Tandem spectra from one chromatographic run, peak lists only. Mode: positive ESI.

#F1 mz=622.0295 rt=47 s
165.9438  7
175.0620  14
206.9709  7
207.1053  7
226.9711  8
227.9365  8
246.9219  10
248.9176  10
254.9225  10
266.9314  8
274.9310  8
275.9147  9
283.0298  16
289.9375  7
309.9566  10
311.9392  6
327.3237  7
329.9545  7
335.1202  7
335.1675  10
349.9056  9
354.9400  7
393.9792  7
435.9565  9
463.0541  8
474.9534  8
475.9807  8
477.9982  9
534.2574  7
540.0037  11
540.0951  8
553.1318  7
558.0044  12
577.4481  7
602.7462  7
622.0265  100

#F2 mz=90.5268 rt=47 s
79.0192  100

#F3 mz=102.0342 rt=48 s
88.0215  45
97.0305  100

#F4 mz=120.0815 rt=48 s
83.9734  5
84.9600  19
86.0906  8
93.0697  14
102.9693  13
103.0186  10
103.0509  11
104.0502  12
104.0685  7
120.0823  100

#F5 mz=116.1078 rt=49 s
98.9594  35
116.1063  100

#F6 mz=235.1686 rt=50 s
107.0504  22
113.0665  16
139.1106  14
147.0448  16
156.1017  19
173.0764  21
179.1066  18
188.0536  14
201.0845  11
217.0986  14
219.1332  9
219.1538  15
235.1688  100

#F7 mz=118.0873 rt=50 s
98.9575  16
118.0867  100

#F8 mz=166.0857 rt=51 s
84.9601  47
87.9600  45
103.0550  36
120.0806  100
121.0863  32
131.0663  41
149.0616  37
162.0083  40

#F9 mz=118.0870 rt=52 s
117.0560  19
117.9632  13
118.0859  100
118.1793  10
118.2700  5

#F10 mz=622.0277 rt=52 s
147.1099  16
148.0397  19
182.9716  12
215.9081  3
245.9474  17
247.9404  27
264.0581  25
269.9897  18
273.0032  19
290.9503  16
331.9397  25
337.1172  17
338.0340  19
348.8612  20
370.8900  23
374.9669  17
393.8770  7
393.9638  13
400.9748  20
411.9803  27
416.2320  29
431.9517  21
479.0038  18
493.9991  7
510.8239  18
516.9979  22
521.1919  31
539.9608  16
540.0254  20
562.1917  14
622.0256  100

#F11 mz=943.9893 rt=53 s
257.0724  16
348.3972  2
434.9025  5
486.8102  6
512.8162  16
519.8539  13
531.8428  13
543.0648  11
557.5865  7
561.9088  11
603.9371  13
610.0347  15
630.8859  9
654.2466  11
656.1293  4
657.7598  11
690.4443  21
719.1369  6
780.8719  11
797.3342  5
816.7156  13
829.9891  7
834.8816  4
847.0628  8
895.1049  7
925.4041  8
943.9901  100

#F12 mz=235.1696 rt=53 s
115.1091  15
125.1002  10
136.1210  9
139.1083  10
146.0437  16
173.0764  10
177.0004  12
179.0996  10
188.1463  15
193.0120  9
199.0937  10
199.1133  8
207.0565  5
209.0753  8
217.0371  5
217.1359  11
219.1361  13
219.1567  11
235.1695  100

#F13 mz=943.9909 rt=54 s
121.0447  8
267.1586  12
291.2555  2
425.1613  4
468.9070  7
468.9845  3
517.8389  14
552.8929  11
560.9055  8
581.0743  21
583.0839  9
584.0924  15
592.9612  5
601.6871  7
620.9539  10
629.2542  15
659.2493  5
685.4076  14
688.6434  15
688.9512  8
689.8542  14
703.3646  15
760.7932  11
794.0425  8
796.4250  18
804.9471  6
810.9990  16
855.9439  15
856.9911  10
932.5962  14
932.9059  9
935.7131  4
943.9940  100

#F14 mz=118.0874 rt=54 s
87.1174  7
118.0862  100

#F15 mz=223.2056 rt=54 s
97.0662  15
120.0821  20
125.0980  23
127.1318  8
142.0309  29
153.1355  32
159.9803  25
176.0311  15
177.0533  21
180.0176  20
182.9608  15
183.1114  21
195.0583  19
208.1650  21
223.2059  100

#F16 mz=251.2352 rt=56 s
125.0958  30
129.0622  26
151.0956  3
155.1445  7
168.0940  22
191.1797  19
197.1239  35
214.9452  23
225.1537  19
226.9590  14
233.0367  24
235.1567  53
236.1699  16
251.2345  100

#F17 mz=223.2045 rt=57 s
93.0754  25
97.0642  36
120.0843  27
121.0819  17
123.0806  26
139.1106  25
151.1102  29
163.1362  33
178.0598  24
181.1583  29
188.1545  24
200.9802  32
203.0485  34
204.9622  23
205.1358  12
205.1944  19
205.9053  15
206.9221  19
223.2082  100

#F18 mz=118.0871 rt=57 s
82.9383  14
118.0868  100

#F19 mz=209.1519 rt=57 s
84.0463  24
97.0681  50
101.0208  54
113.0982  37
119.0843  31
137.0969  34
151.1151  28
162.9966  34
163.0381  41
180.0176  34
193.1436  45
209.1536  100

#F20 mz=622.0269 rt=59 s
239.0318  19
247.9309  26
248.9148  19
268.9388  17
284.2951  22
285.9600  20
287.9435  27
299.1142  19
301.0564  18
331.9685  24
349.9461  27
351.9497  32
380.1272  16
388.0320  29
393.9589  26
407.0441  24
442.8943  18
457.9898  18
458.9688  19
477.9903  15
484.8951  25
490.8624  22
504.9726  24
512.1094  20
520.2481  20
540.9865  20
542.4995  9
558.0260  36
577.4618  24
593.3289  17
617.1057  7
622.0258  100

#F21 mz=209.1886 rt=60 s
87.0858  87
99.0485  58
105.0360  74
118.9390  26
127.1093  74
129.0960  100
135.0816  32
149.0606  99
149.0839  100
153.0937  70
165.0946  64
173.1182  78
190.9846  51
191.1797  52
209.1869  74

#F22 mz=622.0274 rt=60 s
121.0840  46
247.9278  28
267.9520  32
287.9469  23
312.8630  20
323.0645  14
333.1032  14
338.3593  22
342.0552  19
375.9644  10
385.0928  27
388.0829  19
416.9622  23
423.0774  32
443.9953  13
446.9323  22
448.9814  28
456.8759  25
477.1302  22
477.9860  15
479.0036  21
486.9329  35
504.4368  15
517.2282  10
540.0026  34
541.9302  32
545.2348  19
545.6155  20
579.1207  19
581.9227  23
622.0270  100

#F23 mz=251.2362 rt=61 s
97.0720  31
102.0684  78
137.1364  56
146.9772  62
188.1190  54
195.0610  74
207.0450  59
209.1959  53
215.0909  77
216.1827  51
217.1131  100
232.1059  58
234.0604  77

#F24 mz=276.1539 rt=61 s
82.0266  59
117.0904  62
128.0771  30
161.0935  41
165.0511  43
174.9434  19
203.1022  22
206.9764  30
221.1210  100
229.2557  28
231.0652  37
235.1322  36
248.0436  10
258.2466  47
260.0739  34

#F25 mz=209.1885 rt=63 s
97.0642  23
105.0482  28
117.0882  24
136.1024  29
149.0572  26
153.0961  35
169.0541  21
175.0946  26
191.1467  33
191.1714  7
193.1252  20
201.8944  26
203.9559  23
209.1877  100

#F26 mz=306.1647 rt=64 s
86.0759  60
102.0584  37
103.0610  34
113.0625  50
132.1039  100
147.0797  94
148.0832  53
172.9535  17
175.0092  62
175.0694  39
183.1114  46
186.0526  33
217.1191  34
221.0827  35
223.1061  21
235.0683  42
237.1240  17
238.0862  29
255.1191  34
270.1421  46
271.1505  41
288.1612  49

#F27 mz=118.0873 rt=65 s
117.0604  18
118.0627  15
118.0877  100
118.1188  14

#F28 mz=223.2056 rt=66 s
87.0785  75
103.0530  37
120.0838  100
125.0936  32
126.0984  45
129.1300  41
133.0057  63
149.0215  65
166.0924  29
182.9152  41
199.9980  49
201.0227  53

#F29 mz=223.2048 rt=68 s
93.0716  31
100.0063  29
120.0797  80
121.0840  37
131.9736  17
137.0945  18
149.0251  27
153.1281  23
159.9727  16
163.0346  26
166.0851  31
181.0753  26
183.1409  30
200.9689  29
204.9906  24
207.1137  19
223.2026  100

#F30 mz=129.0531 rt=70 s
111.0475  33
111.9679  29
129.0546  100

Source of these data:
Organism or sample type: Homo sapiens
Acquired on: maXis
This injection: material: skin swab, Foot; treatment: common beauty products applied; method: C18 positive ESI, maXis Q-TOF; clinical group: healthy; time: week 5.5
Data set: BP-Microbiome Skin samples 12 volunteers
